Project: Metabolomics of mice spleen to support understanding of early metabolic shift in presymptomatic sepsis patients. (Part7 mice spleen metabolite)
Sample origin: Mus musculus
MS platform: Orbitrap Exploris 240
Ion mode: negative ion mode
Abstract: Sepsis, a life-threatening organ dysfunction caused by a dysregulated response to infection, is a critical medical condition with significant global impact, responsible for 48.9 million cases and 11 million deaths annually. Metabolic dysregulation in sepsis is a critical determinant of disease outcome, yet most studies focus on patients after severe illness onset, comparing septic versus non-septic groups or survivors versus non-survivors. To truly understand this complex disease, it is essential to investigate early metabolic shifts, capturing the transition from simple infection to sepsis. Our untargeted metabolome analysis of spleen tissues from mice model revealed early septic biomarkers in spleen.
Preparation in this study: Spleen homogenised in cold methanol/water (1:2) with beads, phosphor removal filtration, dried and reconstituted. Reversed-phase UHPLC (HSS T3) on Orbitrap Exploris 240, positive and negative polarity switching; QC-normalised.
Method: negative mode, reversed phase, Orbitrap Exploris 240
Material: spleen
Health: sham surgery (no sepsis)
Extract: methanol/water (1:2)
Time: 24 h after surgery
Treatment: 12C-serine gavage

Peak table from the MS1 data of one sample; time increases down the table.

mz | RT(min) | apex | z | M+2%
221.842 | 1.97 | 1.5e5 | - | -
274.141 | 1.98 | 3.9e5 | - | -
129.936 | 1.99 | 3.4e5 | - | -
197.808 | 1.99 | 1.7e5 | - | -
144.923 | 1.99 | 1.6e5 | - | -
353.913 | 1.99 | 1.5e5 | - | -
173.926 | 1.99 | 1.4e5 | - | -
195.811 | 1.99 | 1.4e5 | - | -
355.910 | 1.99 | 1.3e5 | - | -
255.822 | 1.99 | 1.2e5 | - | -
119.907 | 1.99 | 1.1e5 | - | -
321.930 | 1.99 | 1.0e5 | - | -
85.947 | 1.99 | 9.8e4 | - | -
274.105 | 1.99 | 9.5e4 | - | -
203.067 | 1.99 | 8.8e4 | - | -
340.943 | 1.99 | 8.6e4 | - | -
395.953 | 1.99 | 8.4e4 | - | -
315.941 | 1.99 | 6.6e4 | - | -
101.934 | 1.99 | 6.3e4 | - | -
163.897 | 1.99 | 5.6e4 | - | -
257.819 | 2.00 | 9.8e4 | - | -
199.805 | 2.00 | 7.6e4 | - | -
165.844 | 2.00 | 6.7e4 | - | -
265.851 | 2.00 | 5.6e4 | - | -
233.078 | 2.00 | 5.6e4 | - | -
207.837 | 2.02 | 5.5e5 | - | -
205.840 | 2.02 | 5.1e5 | - | -
163.847 | 2.02 | 2.1e5 | - | -
219.845 | 2.02 | 2.1e5 | - | -
129.867 | 2.02 | 1.3e5 | - | -
213.873 | 2.02 | 8.8e4 | - | -
228.846 | 2.02 | 7.2e4 | - | -
248.904 | 2.02 | 6.0e4 | - | -
201.088 | 2.02 | 6.0e4 | - | -
283.856 | 2.02 | 5.9e4 | - | -
116.929 | 2.03 | 2.6e5 | - | -
161.850 | 2.03 | 2.0e5 | - | -
209.834 | 2.03 | 1.7e5 | - | -
187.874 | 2.03 | 1.6e5 | - | -
199.899 | 2.03 | 1.5e5 | - | -
219.863 | 2.03 | 1.4e5 | - | -
465.787 | 2.03 | 1.0e5 | 1 | -
223.902 | 2.03 | 1.0e5 | - | -
123.878 | 2.03 | 8.3e4 | - | -
257.914 | 2.03 | 6.4e4 | - | -
303.914 | 2.03 | 6.1e4 | - | -
197.902 | 2.04 | 4.4e5 | - | -
229.874 | 2.04 | 2.0e5 | - | -
153.913 | 2.04 | 1.2e5 | - | -
189.870 | 2.04 | 1.2e5 | - | -
336.859 | 2.04 | 1.1e5 | - | -
511.793 | 2.04 | 1.1e5 | 1 | -
238.875 | 2.04 | 1.0e5 | - | -
307.856 | 2.04 | 9.9e4 | - | -
293.885 | 2.04 | 8.1e4 | - | -
133.907 | 2.04 | 7.8e4 | - | -
91.912 | 2.04 | 7.1e4 | - | -
143.884 | 2.04 | 7.1e4 | - | -
265.890 | 2.04 | 6.5e4 | - | -
656.715 | 2.04 | 6.0e4 | 1 | -
148.879 | 2.05 | 6.7e4 | - | -
275.919 | 2.05 | 6.3e4 | - | -
249.055 | 2.08 | 2.2e5 | - | -
334.880 | 2.08 | 8.1e4 | - | -
114.020 | 2.08 | 5.7e4 | - | -
389.168 | 2.09 | 8.9e4 | - | -
186.046 | 2.10 | 4.2e5 | - | -
178.920 | 2.10 | 3.8e5 | - | -
232.976 | 2.10 | 2.6e5 | - | -
268.978 | 2.10 | 2.4e5 | 1 | -
227.937 | 2.10 | 2.1e5 | - | -
229.952 | 2.10 | 2.1e5 | - | -
187.978 | 2.10 | 2.0e5 | - | -
346.880 | 2.10 | 2.0e5 | 1 | -
188.949 | 2.10 | 1.9e5 | - | -
229.972 | 2.10 | 1.5e5 | - | -
313.004 | 2.10 | 1.5e5 | - | -
332.900 | 2.10 | 1.3e5 | - | -
203.014 | 2.10 | 1.3e5 | - | -
144.959 | 2.10 | 1.1e5 | - | -
180.917 | 2.10 | 1.1e5 | - | -
185.963 | 2.10 | 1.0e5 | - | -
183.947 | 2.10 | 8.9e4 | - | -
377.898 | 2.10 | 7.8e4 | - | -
214.897 | 2.10 | 7.5e4 | - | -
464.943 | 2.10 | 7.2e4 | - | -
115.021 | 2.10 | 6.9e4 | - | -
221.012 | 2.10 | 6.9e4 | - | -
267.944 | 2.10 | 6.6e4 | - | -
242.979 | 2.10 | 6.3e4 | - | -
375.918 | 2.10 | 5.9e4 | - | -
87.009 | 2.10 | 5.9e4 | - | -
227.973 | 2.10 | 5.9e4 | - | -
376.926 | 2.10 | 5.9e4 | - | -
201.038 | 2.10 | 5.8e4 | - | -
535.830 | 2.10 | 5.6e4 | 1 | -
420.916 | 2.11 | 9.7e4 | 1 | -
374.042 | 2.11 | 8.0e4 | - | -
244.968 | 2.11 | 7.4e4 | - | -
155.952 | 2.11 | 5.8e4 | - | -
171.947 | 2.12 | 3.2e5 | - | -
392.885 | 2.12 | 8.9e4 | 1 | -
331.024 | 2.12 | 7.9e4 | - | -
259.910 | 2.12 | 6.9e4 | - | -
256.911 | 2.12 | 6.6e4 | - | -
262.087 | 2.13 | 1.3e5 | - | -
262.909 | 2.13 | 9.6e4 | - | -
179.928 | 2.13 | 7.1e4 | - | -
213.889 | 2.15 | 2.5e5 | - | -
215.886 | 2.15 | 1.9e5 | - | -
223.918 | 2.15 | 1.8e5 | - | -
233.947 | 2.15 | 1.3e5 | - | -
169.899 | 2.15 | 7.3e4 | - | -
260.909 | 2.15 | 7.3e4 | - | -
422.896 | 2.15 | 5.5e4 | - | -
225.915 | 2.15 | 5.5e4 | - | -
261.073 | 2.16 | 1.3e5 | 1 | -
379.877 | 2.16 | 6.9e4 | - | -
389.053 | 2.17 | 7.2e4 | - | -
368.994 | 2.17 | 5.5e4 | - | -
228.099 | 2.18 | 1.2e5 | - | -
187.109 | 2.18 | 6.2e4 | - | -
187.861 | 2.18 | 5.8e4 | - | -
255.822 | 2.19 | 7.3e4 | - | -
307.016 | 2.20 | 7.2e4 | - | -
360.062 | 2.20 | 5.8e4 | - | -
362.042 | 2.21 | 4.5e5 | 1 | -
173.093 | 2.21 | 3.2e5 | 1 | -
317.044 | 2.21 | 1.2e5 | 1 | 80
316.036 | 2.21 | 9.6e4 | - | -
306.008 | 2.21 | 9.4e4 | - | -
488.158 | 2.21 | 9.1e4 | 1 | -
345.978 | 2.21 | 9.1e4 | - | -
524.135 | 2.21 | 7.7e4 | 1 | -
339.989 | 2.21 | 5.8e4 | - | -
364.990 | 2.21 | 5.5e4 | - | -
123.902 | 2.25 | 1.1e5 | - | -
100.934 | 2.26 | 4.4e5 | - | -
116.928 | 2.26 | 2.4e5 | - | -
405.975 | 2.26 | 7.2e4 | - | -
219.863 | 2.29 | 1.5e5 | - | -
275.919 | 2.29 | 6.7e4 | - | -
252.916 | 2.29 | 6.4e4 | - | -
119.908 | 2.29 | 5.8e4 | - | -
161.850 | 2.30 | 1.4e5 | - | -
213.873 | 2.30 | 7.1e4 | - | -
303.913 | 2.30 | 7.0e4 | - | -
265.890 | 2.30 | 6.6e4 | - | -
274.859 | 2.32 | 9.5e4 | 1 | -
451.905 | 2.33 | 5.0e5 | 1 | -
293.975 | 2.33 | 3.5e5 | - | -
385.983 | 2.33 | 3.4e5 | - | -
248.976 | 2.33 | 3.2e5 | - | -
352.022 | 2.33 | 3.0e5 | - | -
134.865 | 2.33 | 2.9e5 | - | -
162.839 | 2.33 | 2.7e5 | - | -
283.946 | 2.33 | 2.6e5 | - | -
348.859 | 2.33 | 2.5e5 | 1 | -
304.869 | 2.33 | 2.5e5 | - | -
160.842 | 2.33 | 2.4e5 | - | -
301.982 | 2.33 | 2.3e5 | - | -
155.874 | 2.33 | 2.2e5 | - | -
360.953 | 2.33 | 2.2e5 | 1 | -
273.917 | 2.33 | 2.1e5 | - | -
237.055 | 2.33 | 2.1e5 | - | -
614.838 | 2.33 | 1.5e5 | 1 | 17
338.972 | 2.33 | 1.5e5 | - | -
157.872 | 2.33 | 1.4e5 | - | -
223.924 | 2.33 | 1.3e5 | - | -
308.885 | 2.33 | 1.3e5 | - | -
238.948 | 2.33 | 1.2e5 | - | -
336.992 | 2.33 | 1.2e5 | - | -
136.863 | 2.33 | 1.2e5 | - | -
405.899 | 2.33 | 1.2e5 | 1 | -
387.980 | 2.33 | 1.2e5 | - | -
290.987 | 2.33 | 1.1e5 | - | -
285.942 | 2.33 | 1.0e5 | - | -
126.881 | 2.33 | 1.0e5 | - | -
326.964 | 2.33 | 1.0e5 | - | -
188.941 | 2.33 | 1.0e5 | 1 | -
164.836 | 2.33 | 8.6e4 | - | -
413.064 | 2.33 | 7.8e4 | - | -
229.937 | 2.33 | 7.7e4 | - | -
294.962 | 2.33 | 7.7e4 | - | -
128.878 | 2.33 | 7.6e4 | - | -
264.013 | 2.33 | 7.4e4 | - | -
349.867 | 2.33 | 7.3e4 | - | -
305.944 | 2.33 | 7.3e4 | - | -
157.931 | 2.33 | 6.7e4 | - | -
185.947 | 2.33 | 6.4e4 | - | -
309.956 | 2.33 | 6.3e4 | - | -
158.908 | 2.33 | 6.2e4 | - | -
191.020 | 2.33 | 6.1e4 | - | -
413.002 | 2.33 | 5.9e4 | - | -
449.910 | 2.33 | 5.6e4 | - | -
439.904 | 2.33 | 5.5e4 | - | -
282.937 | 2.35 | 3.9e5 | - | -
510.005 | 2.35 | 3.3e5 | - | -
272.909 | 2.35 | 3.1e5 | - | -
233.953 | 2.35 | 2.6e5 | - | -
274.906 | 2.35 | 2.2e5 | - | -
463.999 | 2.35 | 1.9e5 | - | -
284.934 | 2.35 | 1.6e5 | - | -
406.959 | 2.35 | 1.1e5 | - | -
290.971 | 2.35 | 9.6e4 | - | -
717.884 | 2.35 | 9.6e4 | - | -
341.993 | 2.35 | 9.4e4 | - | -
350.925 | 2.35 | 9.0e4 | - | -
499.976 | 2.35 | 8.7e4 | - | -
410.902 | 2.35 | 6.0e4 | - | -
100.934 | 2.36 | 3.9e5 | - | -
310.882 | 2.36 | 1.3e5 | - | -
171.947 | 2.36 | 1.1e5 | - | -
170.833 | 2.36 | 8.0e4 | - | -
276.139 | 2.36 | 6.3e4 | - | -
230.966 | 2.36 | 6.2e4 | - | -
116.928 | 2.41 | 2.6e5 | - | -
123.902 | 2.41 | 1.6e5 | - | -
235.076 | 2.41 | 1.4e5 | - | -
213.873 | 2.41 | 9.0e4 | - | -
123.878 | 2.41 | 8.6e4 | - | -
143.884 | 2.41 | 7.4e4 | - | -
207.837 | 2.42 | 5.4e5 | - | -
205.840 | 2.42 | 5.2e5 | - | -
161.850 | 2.42 | 2.0e5 | - | -
163.847 | 2.42 | 1.9e5 | - | -
209.834 | 2.42 | 1.7e5 | - | -
219.863 | 2.42 | 1.6e5 | - | -
187.874 | 2.42 | 1.6e5 | - | -
129.867 | 2.42 | 1.3e5 | - | -
189.871 | 2.42 | 1.2e5 | - | -
173.926 | 2.42 | 1.2e5 | - | -
144.923 | 2.42 | 1.1e5 | - | -
293.885 | 2.42 | 8.7e4 | - | -
265.890 | 2.42 | 8.2e4 | - | -
119.908 | 2.42 | 8.0e4 | - | -
165.844 | 2.42 | 6.7e4 | - | -
283.856 | 2.42 | 6.3e4 | - | -
228.846 | 2.42 | 6.0e4 | - | -
242.887 | 2.42 | 5.6e4 | - | -
656.715 | 2.44 | 6.4e4 | - | -
126.881 | 2.45 | 1.3e5 | - | -
170.871 | 2.45 | 1.3e5 | - | -
256.955 | 2.45 | 8.0e4 | - | -
187.861 | 2.45 | 6.0e4 | - | -
128.878 | 2.47 | 8.9e4 | - | -
183.848 | 2.47 | 7.4e4 | - | -
160.842 | 2.48 | 2.8e5 | 1 | 96
164.836 | 2.48 | 1.0e5 | - | -
403.105 | 2.48 | 1.0e5 | 1 | -
339.838 | 2.48 | 8.3e4 | 1 | -
359.996 | 2.49 | 1.6e5 | 1 | 18
358.988 | 2.49 | 1.4e5 | - | -
358.107 | 2.49 | 8.5e4 | 1 | 30
111.020 | 2.50 | 3.9e5 | 1 | -
221.842 | 2.55 | 1.3e5 | - | -
163.847 | 2.56 | 2.5e5 | - | -
209.834 | 2.56 | 2.1e5 | - | -
197.808 | 2.56 | 1.3e5 | - | -
189.871 | 2.56 | 1.3e5 | - | -
195.811 | 2.56 | 1.1e5 | - | -
257.819 | 2.56 | 8.4e4 | - | -
228.846 | 2.56 | 8.2e4 | - | -
199.805 | 2.56 | 7.1e4 | - | -
145.881 | 2.56 | 6.0e4 | - | -
100.934 | 2.57 | 2.5e5 | - | -
313.953 | 2.60 | 5.8e4 | - | -
116.929 | 2.62 | 2.6e5 | - | -
210.958 | 2.62 | 1.3e5 | - | -
119.908 | 2.62 | 1.2e5 | - | -
256.963 | 2.62 | 9.1e4 | - | -
101.934 | 2.62 | 6.2e4 | - | -
134.895 | 2.62 | 5.7e4 | - | -
254.897 | 2.63 | 4.1e5 | - | -
288.877 | 2.63 | 3.8e5 | - | -
290.874 | 2.63 | 3.6e5 | 1 | 35
228.968 | 2.63 | 2.2e5 | - | -
298.906 | 2.63 | 1.8e5 | - | -
218.939 | 2.63 | 1.7e5 | - | -
300.903 | 2.63 | 1.1e5 | - | -
217.931 | 2.63 | 1.0e5 | - | -
227.960 | 2.63 | 8.9e4 | - | -
208.910 | 2.63 | 7.5e4 | - | -
256.894 | 2.63 | 6.8e4 | - | -
220.936 | 2.63 | 5.9e4 | - | -
234.934 | 2.63 | 5.5e4 | - | -
272.958 | 2.64 | 3.7e5 | 1 | -
132.868 | 2.64 | 3.5e5 | - | -
134.865 | 2.64 | 3.0e5 | - | -
219.845 | 2.64 | 2.0e5 | - | -
345.966 | 2.64 | 9.0e4 | - | -
262.015 | 2.64 | 8.9e4 | - | -
255.822 | 2.64 | 8.8e4 | - | -
309.990 | 2.64 | 7.5e4 | - | -
290.010 | 2.64 | 7.4e4 | - | -
244.963 | 2.64 | 6.9e4 | - | -
102.933 | 2.64 | 5.8e4 | - | -
304.145 | 2.67 | 1.4e5 | 1 | -
289.068 | 2.67 | 9.2e4 | - | -
271.057 | 2.67 | 9.1e4 | 1 | -
137.899 | 2.69 | 5.4e5 | - | -
116.928 | 2.69 | 2.2e5 | - | -
238.875 | 2.70 | 1.3e5 | - | -
155.874 | 2.73 | 1.7e5 | - | -
403.105 | 2.73 | 1.3e5 | 1 | -
157.872 | 2.73 | 1.1e5 | - | -
358.107 | 2.73 | 1.1e5 | 1 | 26
136.863 | 2.73 | 1.0e5 | - | -
231.871 | 2.73 | 8.2e4 | - | -
393.076 | 2.73 | 6.2e4 | - | -
239.903 | 2.74 | 1.5e5 | - | -
134.988 | 2.74 | 1.1e5 | - | -
102.934 | 2.74 | 6.2e4 | - | -
187.861 | 2.74 | 6.1e4 | - | -
229.874 | 2.75 | 2.0e5 | - | -
412.069 | 2.77 | 6.0e4 | - | -
367.071 | 2.77 | 5.9e4 | - | -
100.934 | 2.80 | 2.7e5 | - | -
265.890 | 2.81 | 9.4e4 | - | -
119.907 | 2.81 | 6.6e4 | - | -
210.879 | 2.81 | 6.6e4 | - | -
242.887 | 2.81 | 6.6e4 | - | -
161.850 | 2.82 | 2.5e5 | - | -
187.874 | 2.82 | 1.9e5 | - | -
129.867 | 2.82 | 1.6e5 | - | -
129.936 | 2.84 | 5.5e5 | - | -
116.928 | 2.84 | 3.5e5 | - | -
144.923 | 2.84 | 2.9e5 | 1 | -
173.926 | 2.84 | 2.2e5 | - | -
85.947 | 2.84 | 1.9e5 | - | -
134.895 | 2.84 | 1.1e5 | 1 | -
101.934 | 2.84 | 1.1e5 | - | -
115.921 | 2.84 | 1.0e5 | - | -
143.884 | 2.84 | 9.3e4 | - | -
165.844 | 2.84 | 8.6e4 | - | -
163.897 | 2.84 | 8.5e4 | - | -
99.926 | 2.84 | 7.6e4 | - | -
283.856 | 2.84 | 7.0e4 | - | -
130.936 | 2.84 | 6.9e4 | - | -
219.863 | 2.86 | 2.1e5 | - | -
213.873 | 2.86 | 1.2e5 | - | -
252.916 | 2.86 | 8.9e4 | - | -
157.863 | 2.87 | 5.8e4 | - | -
322.045 | 2.91 | 1.4e5 | 1 | -
656.715 | 2.92 | 1.0e5 | - | -
496.790 | 2.92 | 5.9e4 | - | -
102.934 | 2.94 | 7.8e4 | - | -
116.929 | 2.95 | 2.5e5 | - | -
308.162 | 2.95 | 1.3e5 | 1 | -
263.071 | 2.97 | 1.2e5 | - | -
349.013 | 3.00 | 5.8e4 | - | -
116.929 | 3.01 | 2.5e5 | - | -
317.126 | 3.04 | 5.7e4 | - | -
344.031 | 3.05 | 9.2e4 | - | -
334.003 | 3.06 | 6.3e4 | - | -
68.996 | 3.08 | 4.8e5 | - | -
311.974 | 3.08 | 4.4e5 | 1 | 69
286.026 | 3.08 | 1.3e5 | - | -
275.997 | 3.08 | 9.9e4 | - | -
287.034 | 3.08 | 8.9e4 | - | -
289.034 | 3.08 | 5.9e4 | - | -
68.996 | 3.12 | 4.0e5 | - | -
347.193 | 3.12 | 5.8e4 | - | -
293.885 | 3.17 | 1.0e5 | - | -
148.879 | 3.17 | 9.3e4 | - | -
317.937 | 3.17 | 5.7e4 | - | -
116.929 | 3.21 | 2.4e5 | - | -
123.902 | 3.21 | 1.8e5 | - | -
236.930 | 3.21 | 1.1e5 | - | -
199.899 | 3.22 | 2.0e5 | - | -
248.904 | 3.22 | 9.2e4 | - | -
220.909 | 3.22 | 6.9e4 | - | -
153.913 | 3.23 | 1.6e5 | - | -
123.878 | 3.23 | 9.5e4 | - | -
288.157 | 3.24 | 8.3e4 | - | -
322.045 | 3.26 | 1.4e5 | 1 | -
304.145 | 3.27 | 2.0e5 | 1 | 6
230.115 | 3.32 | 1.2e5 | 1 | -
338.859 | 3.32 | 6.9e4 | - | -
132.868 | 3.33 | 3.8e5 | - | -
134.865 | 3.34 | 2.9e5 | - | -
257.914 | 3.34 | 7.6e4 | - | -
164.836 | 3.34 | 6.7e4 | - | -
339.838 | 3.34 | 6.2e4 | - | -
366.943 | 3.35 | 3.2e5 | 1 | 58
387.001 | 3.35 | 2.3e5 | 1 | -
376.972 | 3.35 | 2.0e5 | 1 | 30
288.084 | 3.35 | 2.0e5 | 1 | -
276.102 | 3.35 | 1.3e5 | 1 | -
404.917 | 3.35 | 8.6e4 | - | -
278.055 | 3.35 | 6.2e4 | - | -
402.920 | 3.36 | 1.1e5 | - | -
373.956 | 3.36 | 5.9e4 | - | -
249.091 | 3.37 | 1.9e5 | 1 | -
494.790 | 3.37 | 7.0e4 | - | -
116.929 | 3.41 | 2.4e5 | - | -
210.879 | 3.42 | 5.5e4 | - | -
197.808 | 3.44 | 8.7e4 | - | -
205.840 | 3.45 | 5.2e5 | 1 | 99
161.850 | 3.45 | 2.0e5 | - | -
